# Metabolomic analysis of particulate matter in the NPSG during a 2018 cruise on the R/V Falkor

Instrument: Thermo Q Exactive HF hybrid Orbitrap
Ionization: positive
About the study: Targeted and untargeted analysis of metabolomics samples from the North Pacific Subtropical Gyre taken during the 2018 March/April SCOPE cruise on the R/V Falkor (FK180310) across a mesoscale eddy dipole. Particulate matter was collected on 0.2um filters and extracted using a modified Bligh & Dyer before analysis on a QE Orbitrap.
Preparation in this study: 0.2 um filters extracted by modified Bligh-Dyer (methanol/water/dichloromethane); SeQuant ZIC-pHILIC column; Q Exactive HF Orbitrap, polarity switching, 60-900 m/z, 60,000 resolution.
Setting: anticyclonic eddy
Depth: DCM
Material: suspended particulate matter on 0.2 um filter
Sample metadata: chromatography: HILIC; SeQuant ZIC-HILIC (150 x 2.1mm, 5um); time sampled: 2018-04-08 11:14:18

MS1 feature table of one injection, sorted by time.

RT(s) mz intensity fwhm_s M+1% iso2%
322 182.118 9.2e4 39 - -
322 183.113 8.2e4 179 - -
322 200.128 7.0e4 12 - -
323 184.064 2.3e5 18 - -
323 189.123 8.4e4 20 - -
323 288.217 7.8e4 10 - -
323 172.133 7.3e4 9 - -
323 295.153 6.4e4 8 - -
323 388.269 6.5e4 6 - -
323 284.197 6.2e4 23 - -
326 302.160 1.6e5 338 - -
326 285.030 1.1e5 309 - -
326 275.149 9.4e4 365 - -
326 228.131 8.9e4 13 - -
326 207.138 8.5e4 115 - -
326 143.154 7.0e4 6 - -
326 340.196 6.9e4 25 - -
327 256.154 6.2e4 7 - -
328 215.128 2.4e5 469 - -
328 85.065 1.0e5 476 - -
328 112.084 8.9e4 379 - -
328 281.138 8.5e4 21 - -
328 149.133 7.9e4 198 - -
328 259.154 6.5e4 10 - -
328 96.089 5.7e4 11 - -
329 117.102 6.5e4 9 - -
329 214.107 6.3e4 5 - -
329 480.280 6.1e4 8 - -
330 154.123 1.2e5 451 - -
330 448.254 1.1e5 376 - -
330 166.098 1.1e5 482 - -
330 313.996 1.0e5 217 - -
330 259.118 7.6e4 29 - -
331 151.112 1.9e5 479 - -
331 271.190 8.5e4 46 - -
331 330.227 8.3e4 25 - -
331 278.211 8.1e4 16 - -
331 142.123 7.4e4 6 - -
332 229.144 2.2e5 465 - -
332 364.197 1.7e5 307 - -
332 267.159 1.6e5 458 - -
332 360.201 1.5e5 398 - -
332 410.239 1.4e5 182 - -
332 241.107 1.2e5 476 - -
332 313.164 1.2e5 292 - -
332 267.121 8.5e4 96 - -
332 221.117 7.9e4 8 - -
332 369.228 7.1e4 16 - -
332 385.184 6.4e4 7 - -
332 147.080 5.9e4 5 - -
333 119.086 2.0e5 12 - -
333 244.154 1.9e5 458 - -
333 283.154 1.8e5 313 - -
333 110.060 1.6e5 482 - -
333 424.254 1.4e5 203 - -
333 119.992 1.3e5 15 - -
333 404.228 1.3e5 52 - -
333 239.164 1.1e5 286 - -
333 376.197 1.1e5 158 - -
333 287.149 1.0e5 448 - -
333 266.160 1.0e5 261 - -
333 294.155 8.7e4 96 - -
333 230.175 8.5e4 25 - -
333 311.147 8.5e4 18 - -
333 165.988 8.0e4 15 - -
333 354.051 6.9e4 14 - -
333 167.071 1.6e5 463 - -
333 129.091 1.2e5 474 - -
333 289.165 1.1e5 88 - -
333 362.181 8.2e4 22 - -
333 100.937 7.6e4 13 - -
333 466.301 7.0e4 64 - -
333 492.280 6.9e4 10 - -
333 232.118 6.5e4 9 - -
334 199.133 1.3e5 310 - -
334 285.132 1.2e5 276 - -
334 327.180 1.2e5 125 - -
334 91.030 1.1e5 352 - -
334 261.133 1.1e5 308 - -
334 466.265 8.4e4 73 - -
334 143.070 8.2e4 18 - -
334 351.220 7.4e4 21 - -
334 284.149 7.0e4 27 - -
335 243.123 2.2e5 335 - -
335 242.150 8.8e4 8 - -
335 288.144 7.9e4 7 - -
335 270.170 7.3e4 15 - -
336 118.418 2.0e5 6 - -
336 299.149 1.3e5 270 - -
336 240.123 1.1e5 85 - -
336 94.547 1.1e5 12 - -
336 357.191 1.1e5 225 - -
336 266.223 1.1e5 498 - -
336 325.164 8.7e4 29 - -
336 153.102 7.2e4 9 - -
337 335.189 1.2e5 113 - -
337 299.185 9.0e4 47 - -
338 368.228 2.2e5 297 - -
338 310.186 1.4e5 63 - -
338 237.911 1.2e5 223 - -
